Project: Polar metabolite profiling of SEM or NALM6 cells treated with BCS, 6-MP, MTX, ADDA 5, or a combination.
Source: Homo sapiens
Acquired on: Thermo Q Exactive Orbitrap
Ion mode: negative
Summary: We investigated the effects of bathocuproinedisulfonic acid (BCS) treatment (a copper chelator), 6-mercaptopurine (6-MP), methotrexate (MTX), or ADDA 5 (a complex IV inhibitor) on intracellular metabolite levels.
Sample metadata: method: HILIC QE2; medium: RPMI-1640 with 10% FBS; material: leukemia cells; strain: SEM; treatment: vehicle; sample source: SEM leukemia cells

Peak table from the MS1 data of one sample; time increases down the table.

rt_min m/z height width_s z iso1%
17.45 89.024 3.2e5 30 - -
17.56 105.020 3.7e5 8 - -
17.61 94.981 2.0e6 17 - -
17.61 135.031 6.3e5 54 - -
17.61 96.960 3.6e5 54 - -
17.69 80.965 5.6e5 9 - -
17.71 158.936 1.7e5 203 - -
17.76 91.022 2.7e5 6 - -
17.76 101.025 2.4e5 6 - -
17.82 154.949 1.9e5 232 - -
17.84 80.965 5.1e5 12 - -
17.84 111.010 3.7e5 25 - -
17.87 91.022 2.9e5 9 - -
17.87 121.031 2.7e5 39 - -
17.87 172.959 2.6e5 229 - -
17.92 94.993 1.8e5 164 - -
17.97 80.965 5.4e5 23 - -
18.05 224.907 1.5e5 79 - -
18.12 180.959 1.5e5 140 - -
18.15 111.010 3.2e5 5 - -
18.25 94.993 2.0e5 29 - -
18.31 246.930 1.5e5 62 - -
18.46 365.993 2.4e5 21 - -
18.48 94.981 2.1e6 34 - -
18.48 127.005 2.5e5 7 - -
18.51 944.026 1.6e5 10 - -
18.58 122.964 2.6e5 13 - -
18.58 99.008 2.3e5 34 - -
18.61 162.953 6.3e5 6 - -
18.61 229.026 1.7e5 3 - -
18.61 137.037 1.7e5 410 - -
18.63 162.954 6.6e5 9 - -
18.63 162.905 3.6e5 12 - -
18.63 91.638 2.5e5 28 - -
18.63 103.414 1.4e5 7 - -
18.63 99.006 1.4e5 9 - -
18.63 349.390 1.4e5 23 - -
18.65 228.838 2.7e5 9 - -
18.65 420.864 3.1e5 22 - -
18.65 122.973 3.0e5 22 - -
18.65 931.195 2.2e5 10 - -
18.65 124.003 2.1e5 20 - -
18.65 188.933 1.5e5 10 - -
18.68 286.891 1.3e6 29 - -
18.68 184.969 8.1e5 41 - -
18.68 228.942 5.4e5 7 - -
18.68 580.313 4.3e5 23 - -
18.68 468.855 4.1e5 20 - -
18.68 334.913 3.7e5 9 - -
18.68 211.954 3.0e5 20 - -
18.68 383.889 2.9e5 25 - -
18.68 222.916 2.6e5 9 - -
18.68 79.865 2.2e5 12 - -
18.68 122.973 1.9e5 12 - -
18.68 971.691 1.7e5 9 - -
18.70 315.402 2.7e5 19 2 62
18.70 206.951 1.9e6 38 - -
18.70 269.958 1.4e6 33 - -
18.70 189.944 1.0e6 32 - -
18.70 633.297 7.6e5 20 - -
18.70 686.280 6.6e5 20 - -
18.70 237.933 6.2e5 29 - -
18.70 163.016 4.9e5 12 - -
18.70 185.977 4.7e5 30 - -
18.70 334.880 4.2e5 22 - -
18.70 760.758 2.5e5 10 - -
18.70 127.005 2.4e5 12 - -
18.70 400.833 2.0e5 23 - -
18.70 335.061 1.9e5 16 - -
18.70 564.792 1.8e5 20 - -
18.70 694.761 1.8e5 17 - -
18.70 334.869 1.7e5 7 - -
18.70 189.008 1.5e5 23 - -
18.70 167.962 1.4e5 22 - -
18.70 82.087 1.4e5 12 - -
18.70 269.042 1.4e5 11 - -
18.72 458.827 5.4e5 26 - -
18.72 401.080 1.6e5 8 - -
18.73 295.907 2.2e6 31 - -
18.73 368.384 1.9e6 23 2 58
18.73 80.012 1.7e6 26 - -
18.73 246.898 1.3e6 32 - -
18.73 180.927 1.1e6 35 - -
18.73 480.853 1.1e6 23 - -
18.73 352.863 1.0e6 29 - -
18.73 144.977 8.9e5 38 - -
18.73 950.691 6.6e5 28 - -
18.73 767.417 6.1e5 9 - -
18.73 123.972 5.4e5 36 - -
18.73 334.875 5.3e5 26 - -
18.73 248.895 4.2e5 29 - -
18.73 354.860 4.1e5 21 - -
18.73 124.973 4.0e5 38 - -
18.73 454.352 3.3e5 15 2 46
18.73 654.792 2.9e5 9 - -
18.73 82.973 2.4e5 33 - -
18.73 440.892 2.3e5 29 - -
18.73 213.079 2.0e5 416 - -
18.73 70.313 1.8e5 4 - -
18.73 641.778 1.8e5 16 - -
18.73 83.726 1.8e5 28 - -
18.73 123.005 1.8e5 30 - -
18.73 73.978 1.7e5 7 - -
18.73 555.809 1.4e5 14 - -
18.75 270.942 2.1e6 31 - -
18.75 376.907 1.5e6 28 - -
18.75 416.900 1.3e6 23 1 9
18.75 296.919 6.4e5 30 - -
18.75 225.969 2.4e5 26 - -
18.75 844.726 2.0e6 25 1 16
18.75 310.935 1.8e6 30 - -
18.75 897.708 1.7e6 23 1 13
18.75 908.711 1.2e6 25 - -
18.75 296.908 1.0e6 29 - -
18.75 392.855 8.6e5 28 - -
18.75 613.301 7.9e5 20 - -
18.75 256.927 7.8e5 30 - -
18.75 190.956 7.4e5 38 - -
18.75 295.405 7.2e5 22 - -
18.75 802.741 6.4e5 25 - -
18.75 362.891 6.3e5 25 - -
18.75 983.677 5.8e5 28 - -
18.75 772.248 5.5e5 19 - -
18.75 825.230 4.4e5 22 - -
18.75 244.963 3.9e5 20 - -
18.75 692.785 3.2e5 22 - -
18.75 79.865 3.1e5 13 - -
18.75 759.763 2.9e5 13 - -
18.75 122.964 2.8e5 7 - -
18.75 498.819 2.8e5 23 - -
18.75 103.414 2.6e5 10 - -
18.75 673.798 2.5e5 19 - -
18.75 481.887 2.5e5 12 - -
18.75 243.979 2.4e5 10 - -
18.75 683.777 2.2e5 6 - -
18.75 706.783 2.1e5 4 - -
18.75 567.831 2.0e5 7 - -
18.75 460.823 1.9e5 16 - -
18.75 408.884 1.8e5 7 - -
18.75 600.817 1.5e5 9 - -
18.75 230.948 1.5e5 22 - -
18.75 620.815 1.5e5 20 - -
18.75 555.827 1.4e5 26 - -
18.75 76.199 1.4e5 10 - -
18.77 343.897 7.6e5 29 - -
18.78 94.981 2.1e6 23 - -
18.78 348.388 1.9e6 26 2 63
18.78 336.901 1.5e6 28 - -
18.78 82.975 1.2e6 35 - -
18.78 203.987 1.1e6 33 - -
18.78 838.061 5.9e5 13 - -
18.78 826.733 5.6e5 25 - -
18.78 91.639 5.0e5 22 - -
18.78 683.443 4.8e5 12 - -
18.78 182.924 4.1e5 33 - -
18.78 588.836 3.5e5 20 - -
18.78 228.840 3.5e5 13 - -
18.78 878.214 3.3e5 30 - -
18.78 951.193 3.1e5 6 - -
18.78 898.209 3.0e5 25 2 72
18.78 375.923 2.9e5 19 - -
18.78 484.851 2.9e5 23 - -
18.78 400.655 2.2e5 10 - -
18.78 150.964 1.8e5 28 - -
18.78 574.821 1.6e5 12 - -
18.78 387.879 1.5e5 13 - -
18.78 270.961 1.4e5 4 - -
18.78 228.911 1.4e5 6 - -
18.79 526.828 1.2e6 23 - -
18.79 527.330 1.6e5 25 - -
18.80 312.914 1.9e6 33 - -
18.80 230.936 1.5e6 33 - -
18.80 877.712 1.4e6 22 - -
18.80 758.758 1.3e6 29 - -
18.80 309.951 1.2e6 26 1 6
18.80 970.687 1.1e6 23 - -
18.80 171.962 8.1e5 33 - -
18.80 560.317 6.0e5 22 2 50
18.80 792.245 5.2e5 25 2 77
18.80 334.913 5.0e5 10 - -
18.80 162.906 4.9e5 14 - -
18.80 288.888 4.3e5 29 - -
18.80 772.750 4.3e5 19 - -
18.80 845.228 4.2e5 23 2 76
18.80 122.933 2.1e5 14 - -
18.80 334.733 1.9e5 14 - -
18.80 840.761 1.7e5 6 - -
18.80 359.892 1.5e5 9 - -
18.82 696.773 3.0e5 16 - -
18.82 653.797 2.7e5 22 - -
18.82 791.743 2.2e6 25 1 18
18.82 277.925 1.4e6 29 - -
18.82 482.871 9.1e5 26 - -
18.82 548.829 5.5e5 22 - -
18.82 190.944 5.5e5 38 - -
18.82 522.863 5.4e5 23 - -
18.82 220.919 4.5e5 20 - -
18.82 789.407 4.5e5 33 - -
18.82 272.922 4.1e5 24 - -
18.82 162.970 3.8e5 20 - -
